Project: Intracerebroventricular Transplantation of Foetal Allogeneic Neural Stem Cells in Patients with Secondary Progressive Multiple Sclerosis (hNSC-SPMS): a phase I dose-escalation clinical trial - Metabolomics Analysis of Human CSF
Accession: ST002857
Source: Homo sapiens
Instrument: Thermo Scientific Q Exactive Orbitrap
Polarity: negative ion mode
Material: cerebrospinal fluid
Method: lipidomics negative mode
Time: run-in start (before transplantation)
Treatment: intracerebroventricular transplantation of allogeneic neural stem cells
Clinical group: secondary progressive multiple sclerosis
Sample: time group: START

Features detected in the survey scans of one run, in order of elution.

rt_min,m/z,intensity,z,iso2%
3.43,171.0142,1.3e4,-,-
3.43,346.0122,1.2e4,-,-
3.43,647.1092,1.1e4,-,-
3.43,321.0508,1.1e4,-,-
3.43,258.9844,1.0e4,-,-
3.43,501.2059,1.0e4,-,-
3.43,193.1090,9.1e3,-,-
3.43,237.0289,2.0e4,-,-
3.43,131.0702,8.8e3,-,-
3.44,818.5931,4.9e4,1,-
3.44,189.9838,1.6e4,-,-
3.44,475.3827,1.6e4,-,-
3.44,196.0975,1.3e4,-,-
3.44,223.1201,1.3e4,-,-
3.44,218.9990,1.2e4,-,-
3.44,320.9908,1.1e4,-,-
3.44,203.9905,9.1e3,-,-
3.44,184.0096,8.4e3,-,-
3.44,137.0266,8.1e3,-,-
3.44,227.0289,8.0e3,-,-
3.45,378.9843,1.8e4,-,-
3.45,203.0593,1.1e4,-,-
3.45,284.1704,1.0e4,-,-
3.46,474.3882,7.0e4,-,-
3.46,519.3913,4.0e4,-,-
3.46,245.1061,9.9e3,-,-
3.46,649.1079,8.4e3,-,-
3.46,320.9550,7.8e3,-,-
3.47,381.3743,2.5e4,-,-
3.47,341.2084,1.2e4,-,-
3.47,240.1608,1.0e4,-,-
3.47,246.1251,7.7e3,-,-
3.47,238.1450,7.6e3,-,-
3.47,194.9813,2.7e4,-,-
3.47,188.9713,1.3e4,-,-
3.47,194.1181,1.2e4,-,-
3.48,140.0819,1.1e4,-,-
3.48,247.0139,1.1e4,-,-
3.49,157.0610,2.6e4,-,-
3.49,511.3587,2.4e4,-,-
